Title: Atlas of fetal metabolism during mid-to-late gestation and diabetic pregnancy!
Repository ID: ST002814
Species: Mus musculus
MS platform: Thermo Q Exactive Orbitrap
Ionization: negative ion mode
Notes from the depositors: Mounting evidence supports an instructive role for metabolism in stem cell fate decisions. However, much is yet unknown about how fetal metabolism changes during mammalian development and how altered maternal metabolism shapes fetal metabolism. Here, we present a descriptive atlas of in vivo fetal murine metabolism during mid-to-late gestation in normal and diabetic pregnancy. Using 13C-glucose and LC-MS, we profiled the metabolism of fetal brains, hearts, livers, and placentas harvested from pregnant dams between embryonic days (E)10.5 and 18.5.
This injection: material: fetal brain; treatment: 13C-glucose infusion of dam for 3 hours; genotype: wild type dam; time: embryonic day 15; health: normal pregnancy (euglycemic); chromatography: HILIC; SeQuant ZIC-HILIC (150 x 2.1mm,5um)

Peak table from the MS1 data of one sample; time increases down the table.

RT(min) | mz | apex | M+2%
1.84 | 170.117 | 1.5e5 | -
1.84 | 232.068 | 1.1e5 | -
1.84 | 243.170 | 7.9e4 | -
1.84 | 257.138 | 6.9e4 | -
1.84 | 540.328 | 5.4e4 | -
1.84 | 185.117 | 5.2e4 | -
1.84 | 277.155 | 4.3e4 | -
1.84 | 450.261 | 4.0e4 | -
1.84 | 155.070 | 3.9e4 | -
1.84 | 184.987 | 3.6e4 | -
1.84 | 200.091 | 3.4e4 | -
1.89 | 173.117 | 1.3e5 | -
1.89 | 156.026 | 8.9e4 | -
1.89 | 345.206 | 6.5e4 | -
1.89 | 187.132 | 5.5e4 | -
1.89 | 241.107 | 4.7e4 | -
1.89 | 435.250 | 4.6e4 | -
1.89 | 255.184 | 4.2e4 | -
1.89 | 344.243 | 3.1e4 | -
1.89 | 160.023 | 2.5e4 | -
1.94 | 375.060 | 2.2e5 | -
1.94 | 229.154 | 1.4e5 | -
1.94 | 188.037 | 1.3e5 | -
1.94 | 171.101 | 1.1e5 | -
1.94 | 213.159 | 8.9e4 | -
1.94 | 127.075 | 7.4e4 | -
1.94 | 164.976 | 7.0e4 | -
1.94 | 145.085 | 5.8e4 | -
1.94 | 213.112 | 5.1e4 | -
1.94 | 145.122 | 5.0e4 | -
1.94 | 197.081 | 4.9e4 | -
1.94 | 213.076 | 4.8e4 | -
1.94 | 916.969 | 3.6e4 | -
1.94 | 205.107 | 3.6e4 | -
1.94 | 243.123 | 3.3e4 | -
1.94 | 156.101 | 3.1e4 | -
1.99 | 172.096 | 2.1e5 | -
1.99 | 183.101 | 1.6e5 | -
1.99 | 157.085 | 1.4e5 | -
1.99 | 163.015 | 9.1e4 | -
1.99 | 182.938 | 9.0e4 | -
1.99 | 218.048 | 8.9e4 | -
1.99 | 201.112 | 8.5e4 | -
1.99 | 242.139 | 8.0e4 | -
1.99 | 187.096 | 6.8e4 | -
1.99 | 173.080 | 6.7e4 | -
1.99 | 152.070 | 6.6e4 | -
1.99 | 189.112 | 6.5e4 | -
1.99 | 185.080 | 6.3e4 | -
1.99 | 233.102 | 5.9e4 | -
1.99 | 169.086 | 5.4e4 | -
1.99 | 170.081 | 5.1e4 | -
1.99 | 185.026 | 5.1e4 | -
1.99 | 182.044 | 4.6e4 | -
1.99 | 227.091 | 4.1e4 | -
1.99 | 241.143 | 4.1e4 | -
1.99 | 175.096 | 4.0e4 | -
1.99 | 229.107 | 3.0e4 | -
1.99 | 185.044 | 2.5e4 | -
2.04 | 199.006 | 2.2e5 | -
2.04 | 220.064 | 1.7e5 | -
2.04 | 192.065 | 1.5e5 | -
2.04 | 254.697 | 1.4e5 | -
2.04 | 200.128 | 1.0e5 | -
2.04 | 273.091 | 1.0e5 | -
2.04 | 248.095 | 9.4e4 | -
2.04 | 390.107 | 7.4e4 | -
2.04 | 165.054 | 7.3e4 | -
2.04 | 299.112 | 6.2e4 | -
2.04 | 310.129 | 4.6e4 | -
2.04 | 201.075 | 4.5e4 | -
2.04 | 102.063 | 4.2e4 | -
2.04 | 215.139 | 3.9e4 | -
2.04 | 215.091 | 3.7e4 | -
2.04 | 243.086 | 2.7e4 | -
2.09 | 185.128 | 1.9e5 | -
2.09 | 188.091 | 1.9e5 | -
2.09 | 145.049 | 1.5e5 | -
2.09 | 113.023 | 1.0e5 | -
2.09 | 140.070 | 7.0e4 | -
2.09 | 184.966 | 5.3e4 | -
2.09 | 156.065 | 4.7e4 | -
2.09 | 187.060 | 2.7e4 | -
2.09 | 249.087 | 2.6e4 | -
2.15 | 876.518 | 2.0e4 | -
2.15 | 169.013 | 1.7e4 | -
2.20 | 186.112 | 1.9e5 | -
2.20 | 179.010 | 1.7e5 | -
2.20 | 91.020 | 1.2e5 | -
2.20 | 178.049 | 1.1e5 | -
2.20 | 158.081 | 9.7e4 | -
2.20 | 665.299 | 4.4e4 | -
2.20 | 231.134 | 4.1e4 | -
2.20 | 206.021 | 3.7e4 | -
2.20 | 126.000 | 3.0e4 | -
2.20 | 103.075 | 2.2e4 | -
2.20 | 271.094 | 2.2e4 | -
2.25 | 121.012 | 8.9e4 | -
2.25 | 118.049 | 5.8e4 | -
2.25 | 139.005 | 3.7e4 | -
2.25 | 143.914 | 3.5e4 | -
2.25 | 182.928 | 2.0e4 | -
2.25 | 200.037 | 1.9e4 | -
2.25 | 569.263 | 1.3e4 | -
2.31 | 149.026 | 6.1e4 | -
2.31 | 171.112 | 2.4e4 | -
2.31 | 166.064 | 1.6e4 | -
2.31 | 125.059 | 1.3e4 | -
2.36 | 121.042 | 1.8e5 | -
2.36 | 121.013 | 1.8e5 | -
2.36 | 120.992 | 1.5e5 | -
2.36 | 296.081 | 1.1e5 | -
2.36 | 182.897 | 8.5e4 | -
2.36 | 232.118 | 4.6e4 | -
2.36 | 77.038 | 4.0e4 | -
2.36 | 184.951 | 3.0e4 | -
2.36 | 184.893 | 2.8e4 | -
2.36 | 121.035 | 2.5e4 | -
2.41 | 121.014 | 1.2e5 | -
2.41 | 121.023 | 1.1e5 | -
2.41 | 121.032 | 8.9e4 | -
2.41 | 121.034 | 4.6e4 | -
2.41 | 174.022 | 2.5e4 | -
2.41 | 187.115 | 1.7e4 | -
2.41 | 128.070 | 1.5e4 | -
2.41 | 252.036 | 1.4e4 | -
2.41 | 90.026 | 1.4e4 | -
2.46 | 188.985 | 1.3e5 | -
2.46 | 121.063 | 1.0e5 | -
2.46 | 411.187 | 6.6e4 | -
2.46 | 727.370 | 3.8e4 | -
2.46 | 132.866 | 3.7e4 | -
2.46 | 127.050 | 3.0e4 | -
2.46 | 279.056 | 2.2e4 | -
2.46 | 273.029 | 1.5e4 | -
2.46 | 226.953 | 1.3e4 | -
2.52 | 304.077 | 1.1e5 | -
2.52 | 182.955 | 9.7e4 | -
2.52 | 130.930 | 6.9e4 | -
2.52 | 277.058 | 6.8e4 | -
2.52 | 114.935 | 5.1e4 | -
2.52 | 105.934 | 4.8e4 | -
2.52 | 132.928 | 3.5e4 | -
2.52 | 257.077 | 3.5e4 | -
2.52 | 285.072 | 2.6e4 | -
2.52 | 116.933 | 2.4e4 | -
2.52 | 125.899 | 2.2e4 | -
2.57 | 242.982 | 1.8e5 | -
2.57 | 121.039 | 1.5e5 | -
2.57 | 121.044 | 1.1e5 | -
2.57 | 146.027 | 9.6e4 | -
2.57 | 123.900 | 6.4e4 | -
2.57 | 479.213 | 2.1e4 | -
2.57 | 278.113 | 1.7e4 | -
2.57 | 127.013 | 1.4e4 | -
2.57 | 129.999 | 1.4e4 | -
2.62 | 120.994 | 7.6e4 | -
2.62 | 182.930 | 3.6e4 | -
2.62 | 121.009 | 3.6e4 | -
2.62 | 220.935 | 3.2e4 | -
2.62 | 276.054 | 2.1e4 | -
2.62 | 166.060 | 2.1e4 | -
2.62 | 436.101 | 1.9e4 | -
2.62 | 263.064 | 1.7e4 | -
2.68 | 250.036 | 1.0e5 | -
2.68 | 361.045 | 5.7e4 | -
2.68 | 210.006 | 4.2e4 | -
2.68 | 197.021 | 3.3e4 | -
2.68 | 215.046 | 3.1e4 | -
2.68 | 312.010 | 2.2e4 | -
2.68 | 100.021 | 2.2e4 | -
2.68 | 204.912 | 2.1e4 | -
2.68 | 355.096 | 2.1e4 | -
2.68 | 228.930 | 1.8e4 | -
2.73 | 151.050 | 1.3e5 | -
2.73 | 182.990 | 1.0e5 | -
2.73 | 182.955 | 9.5e4 | -
2.73 | 188.938 | 4.5e4 | -
2.73 | 343.062 | 2.4e4 | -
2.73 | 126.054 | 2.0e4 | -
2.73 | 206.948 | 1.7e4 | -
2.73 | 266.009 | 1.6e4 | -
2.73 | 228.050 | 1.5e4 | -
2.73 | 421.167 | 1.5e4 | -
2.73 | 235.952 | 1.4e4 | -
2.73 | 156.942 | 1.3e4 | -
2.78 | 206.045 | 1.2e5 | -
2.78 | 182.937 | 1.0e5 | -
2.78 | 122.966 | 6.9e4 | -
2.78 | 290.028 | 3.6e4 | -
2.78 | 253.085 | 3.4e4 | -
2.78 | 99.007 | 3.3e4 | -
2.78 | 272.018 | 2.5e4 | -
2.78 | 144.011 | 2.2e4 | -
2.78 | 191.081 | 2.1e4 | -
2.78 | 316.043 | 1.4e4 | -
2.78 | 161.080 | 1.4e4 | -
2.83 | 177.021 | 1.5e5 | -
2.83 | 113.034 | 9.7e4 | -
2.83 | 187.107 | 4.1e4 | -
